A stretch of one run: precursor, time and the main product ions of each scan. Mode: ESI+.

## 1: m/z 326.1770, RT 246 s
284.1658 100.0
186.2218 52.9
240.1040 43.8
214.0863 30.6
226.0849 18.6
212.0735 17.6
188.9285 15.1
213.0769 13.9
187.2250 11.6
254.1206 9.0

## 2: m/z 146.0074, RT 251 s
87.4960 100.0
96.5014 35.6
115.4871 12.0
78.4895 11.4
95.0083 11.2
108.4937 8.9
124.9839 8.7
114.9145 7.6

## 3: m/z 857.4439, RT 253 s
429.2279 100.0
163.0385 35.0
430.2329 27.5
427.2134 19.8
428.2183 11.5
297.0776 8.3
189.1621 7.0
205.1584 5.9
164.0432 5.2
298.0803 5.1

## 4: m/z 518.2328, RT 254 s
430.2167 100.0
518.2327 31.2
431.2213 21.5
432.2139 16.6
476.2195 9.2
232.0536 8.1
302.1316 6.8
258.0688 6.6
245.0646 6.4
231.0419 4.9

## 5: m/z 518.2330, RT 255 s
430.2178 100.0
431.2185 23.2
518.2330 21.5
302.1338 14.7
432.2130 10.5
433.2086 8.2
232.0526 7.5
276.0460 6.4
245.0639 6.2
440.2489 5.8

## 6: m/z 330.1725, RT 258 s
330.1731 100.0
201.1521 57.4
228.0678 29.2
130.0653 26.4
144.0816 26.1
274.1099 22.2
253.2274 19.8
272.1310 18.9
157.0891 17.8
233.1435 16.9

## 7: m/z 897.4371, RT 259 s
469.2208 100.0
897.4421 96.2
289.1761 27.7
470.2273 25.6
451.2090 22.2
452.2220 7.1
203.0306 6.2
391.1850 5.8
290.1807 5.5
837.4160 5.3

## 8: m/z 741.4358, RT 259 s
371.2230 100.0
163.0392 90.0
372.2274 18.6
297.0774 14.7
373.2372 12.4
189.1658 11.9
741.4379 11.6
191.1804 9.7
164.0411 8.5
207.1759 8.3

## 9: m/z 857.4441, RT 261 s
429.2287 100.0
163.0394 38.0
430.2325 20.9
189.1650 7.9
187.1493 5.7
428.2216 4.8
427.2139 4.0
164.0421 3.3
369.2129 3.1
351.1973 2.5

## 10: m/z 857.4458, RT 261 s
429.2290 100.0
163.0390 29.6
430.2326 20.9
189.1651 5.4
187.1495 4.9
351.1985 3.2
428.2159 2.9
427.2131 2.6
431.2336 2.5
369.2079 2.1

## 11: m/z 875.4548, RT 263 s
429.2292 100.0
163.0397 23.5
430.2313 22.7
369.2076 19.0
189.1638 6.5
351.1963 6.4
187.1477 4.0
431.2334 3.6
370.2122 3.0
797.4274 2.2

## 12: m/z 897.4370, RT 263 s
897.4411 100.0
451.2108 24.6
837.4210 10.2
879.4322 8.3
469.2180 6.3
391.1859 5.7
838.4280 5.3
452.2128 5.3
880.4365 3.2
470.2289 2.5

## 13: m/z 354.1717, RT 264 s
312.1610 100.0
284.1671 22.0
214.0862 18.8
240.1032 13.8
313.1642 12.9
242.0838 12.5
268.0975 11.3
213.0776 10.4
354.1720 8.1
226.0871 7.8

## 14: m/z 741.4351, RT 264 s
371.2237 100.0
163.0393 73.0
372.2276 14.0
164.0415 6.2
189.1629 5.3
135.1179 3.4
191.1797 3.0

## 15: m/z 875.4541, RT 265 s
429.2273 100.0
163.0392 30.1
430.2306 28.3
369.2071 25.7
351.1951 8.8
189.1634 7.2
187.1475 7.0
429.1708 4.1
352.2032 3.4
609.2904 3.4

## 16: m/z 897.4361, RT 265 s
897.4393 100.0
451.2083 93.5
879.4332 36.9
469.2229 34.4
880.4254 27.0
452.2122 18.2
391.1910 10.2
838.4214 7.5
427.2144 6.6
470.2252 6.1

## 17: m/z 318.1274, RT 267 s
318.1239 100.0
248.0471 61.8
274.0626 37.6
213.0752 29.2
169.0907 27.1
170.0956 23.3
212.0693 23.2
84.9582 22.9
246.0344 22.7
184.0759 21.1

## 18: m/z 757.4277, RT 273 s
757.4337 100.0
395.2232 12.7
413.2351 10.8
189.1627 5.4
163.0381 4.7
281.0478 4.2
414.2347 4.2
367.1943 4.1
191.1788 3.9
396.2258 3.5

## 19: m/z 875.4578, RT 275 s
429.2285 100.0
163.0402 35.6
430.2328 24.2
189.1646 6.9
187.1483 5.9
164.0423 4.4
369.2055 4.0
351.1956 3.6
431.2362 3.0

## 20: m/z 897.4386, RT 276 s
897.4399 100.0
451.2092 49.1
469.2220 21.1
452.2163 17.8
879.4364 17.8
880.4410 14.2
391.1904 13.6
469.1805 4.6
453.2218 4.3
470.2326 4.1

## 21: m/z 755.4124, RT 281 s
755.4153 100.0
203.0331 7.3
548.2366 5.1
267.0994 4.5
393.2021 4.2
411.2169 3.7
419.1459 3.0
367.1889 2.9
349.1810 2.9
119.0838 2.2

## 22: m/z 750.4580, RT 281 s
345.2081 100.0
231.1023 62.4
203.1071 59.3
271.1347 36.3
346.2082 16.0
159.0470 10.8
215.1106 10.2
232.1091 9.7
327.1974 7.5
393.2116 6.6

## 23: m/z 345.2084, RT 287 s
203.1065 100.0
119.0486 85.3
231.1026 68.1
159.0440 33.6
91.0553 25.5
147.0438 20.8
271.1322 20.1
120.0546 17.9
131.0499 13.3
148.0526 11.4

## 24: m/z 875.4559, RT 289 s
429.2289 100.0
163.0399 23.7
430.2320 22.3
369.2074 10.7
189.1637 5.4
351.1983 3.9
187.1489 3.3
370.2130 2.8
431.2325 2.7
857.4528 2.4

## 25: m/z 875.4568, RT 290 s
429.2284 100.0
163.0393 31.9
430.2318 23.7
369.2078 15.5
189.1647 6.2
351.1958 5.9
187.1475 5.1
370.2113 3.8
431.2338 3.6
164.0420 3.5

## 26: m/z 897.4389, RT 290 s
897.4387 100.0
451.2128 14.4
837.4084 7.9
391.1904 6.9
469.2213 5.5
838.4224 3.8
452.2104 3.2
470.2340 1.9
409.1974 1.7
839.4234 1.7

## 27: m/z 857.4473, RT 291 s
429.2291 100.0
163.0392 29.9
430.2317 24.6
189.1653 7.2
187.1486 4.6
428.2142 4.5
164.0438 3.9
369.2095 3.0
351.1926 2.9
431.2347 2.8

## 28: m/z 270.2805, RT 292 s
270.2786 100.0
157.0653 16.0
131.0769 9.3
91.0524 8.3
211.1307 6.5
109.0947 3.8

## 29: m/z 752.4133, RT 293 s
752.4155 100.0
364.1899 52.2
365.1913 8.7
411.2173 5.7
203.0317 4.3
544.2316 4.0
308.1267 3.7
382.2051 2.7
545.2336 2.7
412.2175 1.6

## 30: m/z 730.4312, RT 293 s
342.2076 100.0
188.0710 61.3
286.1444 45.5
343.2111 17.7
269.1180 8.4
287.1472 7.4
99.0798 5.7
187.0623 5.1
71.0834 5.0
189.0739 4.4

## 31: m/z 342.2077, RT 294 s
188.0728 100.0
286.1473 71.1
269.1208 43.0
342.2066 39.8
174.0543 22.5
324.3217 18.9
157.0652 12.3
134.0652 11.6
171.0787 11.2
185.0610 11.2

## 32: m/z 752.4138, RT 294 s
752.4160 100.0
364.1901 37.7
411.2156 9.2
365.1908 9.1
544.2235 5.6
364.1447 5.2
308.1275 5.1
413.2289 4.6
203.0333 3.4
412.2256 3.0

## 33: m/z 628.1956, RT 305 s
355.0700 100.0
225.0448 98.9
299.0649 85.0
371.1036 68.8
285.0110 61.1
223.0655 38.2
283.0321 27.6
91.0559 24.6
357.0628 19.3
266.9994 18.7

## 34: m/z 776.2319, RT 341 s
299.0619 100.0
355.0719 76.6
225.0425 62.4
285.0102 55.0
371.1018 48.5
359.0294 46.8
91.0568 43.4
223.0638 33.3
429.0898 27.9
167.0554 27.3

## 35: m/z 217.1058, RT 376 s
217.1048 100.0
153.9361 17.6
118.9637 13.1
80.9477 9.3
122.9347 8.1
154.9458 7.9
154.9680 5.7
138.9313 4.5

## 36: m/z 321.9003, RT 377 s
153.9612 100.0
152.9505 98.2
270.8918 94.0
170.9636 80.8
298.8803 74.8
252.8743 55.0
236.8832 53.6
137.9270 44.5
288.8979 40.7
156.9441 36.4

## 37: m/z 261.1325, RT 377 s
261.1324 100.0
170.9953 12.9
182.9510 10.2
116.9695 9.4
194.0104 9.2
156.9620 8.6
79.0185 6.8
233.9042 6.6
243.9037 5.8
227.8924 5.8

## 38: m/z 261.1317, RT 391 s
261.1315 100.0
170.9943 27.0
194.0108 26.9
154.9442 21.2
122.9357 15.1
156.9635 11.3
133.0640 10.0
103.0544 9.5
124.9371 8.2
202.9528 7.9

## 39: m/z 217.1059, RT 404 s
217.1069 100.0
150.9310 11.2
105.0441 10.3
121.1016 9.0
80.9478 6.4
112.9016 6.0
149.0180 5.8
158.9536 4.0

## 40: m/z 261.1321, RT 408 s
261.1324 100.0
170.9996 11.8
194.0125 11.6
154.9475 11.2
156.9646 10.5
190.9988 10.2
152.9434 7.4
70.0713 5.6
124.9381 5.3
172.9560 5.3

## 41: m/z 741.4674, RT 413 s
663.4566 100.0
495.2678 88.5
607.3950 70.7
439.2044 57.1
551.3298 48.2
664.4621 31.9
383.1414 29.2
496.2731 24.0
608.3964 18.9
327.0779 15.3

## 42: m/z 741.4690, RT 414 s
663.4557 100.0
495.2660 99.6
607.3900 89.7
439.2040 49.2
383.1435 48.5
551.3312 41.1
496.2707 33.1
664.4578 27.5
327.0781 25.6
608.3953 18.2

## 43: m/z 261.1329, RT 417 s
261.1318 100.0
190.9921 13.2
170.9979 11.9
172.9606 11.9
155.9599 11.5
154.9492 11.2
180.9891 10.7
122.9433 10.4
156.9652 9.0
152.9823 8.6

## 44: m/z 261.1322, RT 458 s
261.1306 100.0
119.0562 7.7
170.9980 6.9
175.9986 6.2
194.0146 6.0
190.0863 5.3
103.0540 5.1
173.0001 4.2
231.9536 4.2
105.0671 4.2

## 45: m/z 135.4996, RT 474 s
95.9987 100.0
86.9928 81.2
95.0084 71.6
90.9488 58.1
86.0030 41.0
108.9570 31.4
104.0156 28.7
72.9363 20.0
106.9287 15.2
88.0026 12.3

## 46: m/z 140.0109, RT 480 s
97.0065 100.0
99.0028 77.9
78.9983 62.8
124.9634 25.4
106.9544 25.1
124.9985 22.4
117.0116 20.0
110.9896 19.9
80.9944 19.4
110.0098 18.9

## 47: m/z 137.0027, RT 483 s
95.0089 100.0
95.9988 87.1
86.9927 66.3
104.0138 58.6
86.0040 45.6
116.0056 16.7
77.9870 14.3
97.0037 10.0
87.9982 6.2
87.9261 5.4

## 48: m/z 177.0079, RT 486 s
95.0087 100.0
104.0144 48.8
96.0064 26.5
86.0030 25.0
116.0054 23.6
86.9948 11.6
105.0116 11.3
117.0032 11.1
126.0101 10.9
125.0117 7.9

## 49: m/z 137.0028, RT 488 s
95.0092 100.0
95.9989 67.5
104.0137 51.1
86.9917 47.9
86.0046 36.7
77.9869 27.0
125.0112 13.2
116.0043 8.4
90.9484 8.3
76.9974 7.0

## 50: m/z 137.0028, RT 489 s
95.0086 100.0
95.9972 57.1
86.9930 37.1
77.9859 27.7
104.0138 25.8
116.0061 18.8
86.0044 9.4
87.9296 7.1
76.9971 6.0
125.0095 5.6

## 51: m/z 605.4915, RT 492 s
170.9572 100.0
545.4888 67.2
152.9473 46.1
155.9344 20.9
575.4948 19.5
545.9891 16.5
188.9679 15.7
546.4877 10.2
321.9325 8.6
565.9601 7.6

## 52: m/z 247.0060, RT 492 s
159.0070 100.0
187.0017 73.8
143.0115 52.2
168.9926 45.0
186.9282 41.5
143.9832 40.4
125.0015 27.3
171.9057 27.0
140.9959 26.7
153.8934 18.5

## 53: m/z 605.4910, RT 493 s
170.9574 100.0
545.4865 89.1
152.9466 52.4
545.9877 27.8
575.4908 17.2
546.4869 14.9
155.9353 13.4
188.9698 11.3
137.9210 10.2
536.4828 10.1

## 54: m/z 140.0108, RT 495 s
97.0080 100.0
124.9634 44.4
99.0012 40.0
78.9934 23.5
122.9642 18.5
88.9943 17.8
119.0130 16.6
90.9778 15.1
79.0194 12.6
134.9678 12.2

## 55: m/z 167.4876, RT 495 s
134.9564 100.0
100.0012 64.6
101.9985 62.9
152.9666 58.2
109.0065 54.9
108.0171 34.5
134.9210 24.6
116.9087 23.7
138.9918 22.5
79.0212 20.6

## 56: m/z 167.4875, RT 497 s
134.9559 100.0
100.0010 58.4
152.9664 52.7
134.9208 39.3
109.0080 38.3
101.9969 38.2
79.0208 35.8
90.9489 31.2
100.9965 22.9
108.0163 22.4

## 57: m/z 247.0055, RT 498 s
159.0081 100.0
187.0032 61.3
143.0117 40.6
168.9908 40.6
186.9286 37.2
125.0025 32.6
143.9837 32.2
171.9054 16.8
153.8941 15.9
168.9176 15.7

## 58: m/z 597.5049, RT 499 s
528.4957 100.0
519.4938 32.8
528.9949 20.8
498.5022 12.4
519.9949 12.3
170.9544 11.8
154.9850 11.6
136.9736 9.5
545.9472 9.0
545.4814 7.7

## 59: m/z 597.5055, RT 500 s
528.4985 100.0
519.4958 20.1
529.0021 18.4
537.4962 11.1
565.9612 10.7
451.4941 8.4
442.4837 7.2
154.9865 6.9
395.4803 6.8
507.4980 6.7

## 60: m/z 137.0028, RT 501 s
86.9921 100.0
96.0006 62.1
104.0154 59.4
95.0083 45.0
77.9880 39.9
86.0028 26.1
76.9959 22.3
115.9785 20.9
87.9924 20.1
79.0193 14.8

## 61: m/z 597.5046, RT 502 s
528.4961 100.0
519.4920 26.0
529.0002 25.4
537.5031 16.0
507.4968 13.7
136.9756 11.0
451.4998 10.5
170.9538 7.9
565.9542 6.8
498.5045 5.8

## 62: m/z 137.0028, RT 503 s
95.9978 100.0
95.0070 79.4
86.9945 54.5
104.0142 48.3
86.0017 45.2
77.9900 32.0
116.0037 21.6
105.0147 16.5
96.9982 12.5
116.9945 11.8

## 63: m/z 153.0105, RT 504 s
97.0081 100.0
118.0167 26.8
140.9800 23.2
123.0088 22.8
101.0136 22.1
78.9961 16.4
90.9474 14.6
141.0158 14.4
108.9881 13.8
72.9372 13.3

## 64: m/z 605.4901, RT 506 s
545.4861 100.0
170.9579 95.9
152.9474 55.8
155.9341 36.0
188.9685 23.9
575.4974 18.5
545.9960 16.1
247.9329 15.7
546.4896 14.2
172.9574 13.7

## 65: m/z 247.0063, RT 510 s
159.0070 100.0
187.0022 50.3
186.9281 38.0
143.0120 37.7
143.9831 30.6
168.9903 28.6
140.9959 24.2
171.9059 21.4
125.0014 19.5
168.9191 12.0

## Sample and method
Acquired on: Maxis II HD Bruker q-TOF
Run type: standard
Project: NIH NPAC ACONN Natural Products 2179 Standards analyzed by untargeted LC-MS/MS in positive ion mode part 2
